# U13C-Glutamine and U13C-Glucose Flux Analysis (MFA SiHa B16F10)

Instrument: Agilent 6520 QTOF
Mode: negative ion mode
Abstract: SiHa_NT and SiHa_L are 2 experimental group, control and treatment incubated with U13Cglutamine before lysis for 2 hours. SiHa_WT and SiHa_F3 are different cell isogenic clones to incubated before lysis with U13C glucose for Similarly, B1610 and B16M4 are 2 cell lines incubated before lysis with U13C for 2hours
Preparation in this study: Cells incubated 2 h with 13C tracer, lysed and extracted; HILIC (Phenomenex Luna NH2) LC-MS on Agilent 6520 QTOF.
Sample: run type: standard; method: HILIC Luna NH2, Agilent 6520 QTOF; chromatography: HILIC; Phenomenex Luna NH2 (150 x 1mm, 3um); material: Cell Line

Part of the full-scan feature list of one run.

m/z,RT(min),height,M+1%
134.979,13.85,1.0e3,-
405.164,13.86,1.9e3,-
290.067,13.86,1.3e3,-
475.299,13.86,1.3e3,-
196.910,13.86,9.6e2,-
258.928,13.88,1.4e3,-
326.031,13.88,1.1e3,-
209.074,13.88,1.1e3,-
202.060,13.90,1.6e3,-
347.097,13.90,1.4e3,-
441.139,13.90,1.1e3,-
336.901,13.91,2.4e3,-
339.039,13.91,1.7e3,-
261.130,13.93,1.4e3,-
234.084,13.95,1.1e3,-
327.025,13.96,2.4e3,-
461.288,13.98,1.2e3,-
173.080,13.98,1.0e3,-
331.275,14.00,1.1e3,-
983.000,14.01,1.4e3,-
607.381,14.01,1.3e3,-
448.268,14.01,1.2e3,-
420.228,14.01,1.1e3,-
250.077,14.03,1.5e3,-
364.894,14.03,1.4e3,-
232.072,14.03,1.0e3,-
141.019,14.05,1.7e3,-
391.285,14.05,1.6e3,-
461.279,14.05,9.8e2,-
293.895,14.06,1.6e3,-
250.984,14.06,1.2e3,-
93.039,14.06,1.0e3,-
283.269,14.08,1.7e3,-
288.914,14.08,1.5e3,-
186.978,14.08,1.1e3,-
214.918,14.08,9.9e2,-
263.109,14.10,1.2e3,-
256.969,14.11,1.1e3,-
289.064,14.13,2.5e3,-
361.192,14.13,1.9e3,-
330.995,14.13,1.3e3,-
475.297,14.15,1.1e3,-
225.047,14.15,1.0e3,-
404.234,14.16,1.2e3,-
983.008,14.16,1.1e3,-
177.045,14.18,2.4e3,-
289.069,14.20,2.2e3,-
327.024,14.20,2.0e3,-
339.039,14.20,1.7e3,-
214.921,14.20,1.1e3,-
519.322,14.20,9.9e2,-
331.270,14.21,1.2e3,-
475.303,14.21,1.1e3,-
196.910,14.21,1.0e3,-
220.070,14.21,9.8e2,-
304.173,14.23,9.7e2,-
274.056,14.25,2.2e3,-
404.227,14.25,1.2e3,-
312.901,14.25,1.0e3,-
377.191,14.26,1.3e3,-
320.165,14.26,1.1e3,-
211.081,14.28,2.2e3,-
331.105,14.28,1.2e3,-
287.916,14.28,1.1e3,-
684.086,14.31,2.3e3,-
195.041,14.31,2.3e3,-
563.041,14.31,1.3e3,-
255.239,14.33,1.8e3,-
186.976,14.35,1.1e3,-
304.066,14.36,2.0e3,-
209.071,14.36,1.3e3,-
288.073,14.38,1.3e3,-
202.057,14.38,1.2e3,-
353.144,14.38,1.1e3,-
389.122,14.38,1.1e3,-
420.231,14.38,9.8e2,-
364.893,14.40,1.3e3,-
264.010,14.40,1.1e3,-
143.110,14.40,9.9e2,-
519.325,14.41,1.1e3,-
320.169,14.41,1.0e3,-
248.975,14.43,2.2e3,-
210.934,14.45,1.5e3,-
396.870,14.46,1.2e3,-
314.020,14.46,1.2e3,-
277.124,14.48,1.7e3,-
274.885,14.50,1.6e3,-
318.153,14.51,2.2e3,-
263.110,14.51,1.4e3,-
196.909,14.51,1.2e3,-
211.082,14.53,1.9e3,-
255.236,14.53,1.6e3,-
405.159,14.55,1.6e3,-
446.258,14.55,1.0e3,-
210.938,14.58,1.4e3,-
291.109,14.60,1.7e3,-
489.291,14.61,1.3e3,-
489.298,14.63,1.2e3,44
447.274,14.63,1.2e3,-
418.251,14.65,1.2e3,-
430.254,14.65,9.9e2,-
334.149,14.66,1.7e3,-
339.037,14.66,1.3e3,-
461.288,14.66,1.3e3,-
202.061,14.66,1.2e3,-
250.985,14.68,1.4e3,-
209.071,14.68,9.9e2,-
192.076,14.70,2.0e3,-
312.902,14.70,1.1e3,-
326.031,14.70,1.0e3,-
320.164,14.70,1.0e3,-
403.003,14.71,1.2e3,-
133.001,14.71,9.9e2,-
291.103,14.73,1.7e3,-
261.133,14.73,1.3e3,-
353.146,14.73,1.1e3,-
433.279,14.73,1.0e3,-
705.994,14.75,1.4e3,-
277.128,14.75,1.2e3,-
274.059,14.76,1.5e3,-
345.016,14.76,1.0e3,-
249.043,14.78,2.1e3,-
272.887,14.78,1.0e3,-
314.030,14.80,1.5e3,-
157.129,14.80,1.1e3,-
607.384,14.81,1.6e3,-
405.168,14.81,1.3e3,-
175.167,14.81,1.0e3,-
335.907,14.83,1.1e3,-
248.978,14.85,2.3e3,-
249.039,14.86,1.7e3,-
186.979,14.86,1.1e3,-
477.289,14.86,9.8e2,-
268.091,14.86,9.7e2,-
225.051,14.88,1.4e3,-
196.911,14.88,1.1e3,-
277.125,14.93,1.4e3,-
430.256,14.93,9.8e2,-
264.012,14.95,1.4e3,-
202.058,14.95,1.1e3,-
327.023,14.96,1.6e3,-
209.073,14.96,1.2e3,-
405.162,14.98,1.6e3,-
463.274,14.98,1.1e3,-
233.054,15.00,1.9e3,-
339.039,15.01,1.4e3,-
489.293,15.03,1.3e3,-
304.172,15.03,9.9e2,-
288.917,15.05,2.0e3,-
277.128,15.06,1.1e3,-
418.245,15.08,1.0e3,-
476.297,15.08,9.8e2,-
234.083,15.10,1.0e3,-
320.169,15.10,9.9e2,-
250.080,15.13,1.0e3,-
304.069,15.15,1.5e3,-
209.072,15.15,1.2e3,-
261.132,15.16,1.2e3,-
334.151,15.18,1.7e3,-
330.999,15.18,1.5e3,-
291.105,15.18,1.5e3,-
353.147,15.18,1.1e3,-
345.017,15.18,9.8e2,-
312.992,15.20,2.3e3,-
318.152,15.20,1.7e3,-
272.890,15.20,1.3e3,-
211.081,15.21,1.7e3,-
327.024,15.21,1.5e3,-
263.110,15.21,1.3e3,-
430.251,15.21,1.0e3,-
432.266,15.23,2.5e3,39
235.185,15.23,9.7e2,-
192.074,15.25,2.0e3,-
220.070,15.26,1.0e3,-
304.175,15.26,1.0e3,-
232.070,15.28,1.0e3,-
285.056,15.31,2.4e3,-
318.156,15.31,1.7e3,-
186.979,15.31,1.4e3,-
250.080,15.31,1.2e3,-
447.273,15.33,1.1e3,-
177.045,15.35,2.4e3,-
473.292,15.36,1.6e3,-
249.041,15.36,1.3e3,-
312.906,15.36,1.2e3,-
489.290,15.36,1.1e3,-
177.041,15.38,2.5e3,-
137.942,15.38,1.2e3,-
404.235,15.38,1.2e3,-
461.294,15.38,1.0e3,-
446.255,15.38,1.0e3,-
519.332,15.38,1.0e3,-
274.886,15.40,1.8e3,-
414.873,15.40,1.1e3,-
202.057,15.41,1.3e3,-
210.972,15.43,1.0e3,-
192.072,15.45,1.8e3,-
233.056,15.45,1.8e3,-
263.108,15.45,1.3e3,-
318.153,15.48,2.2e3,-
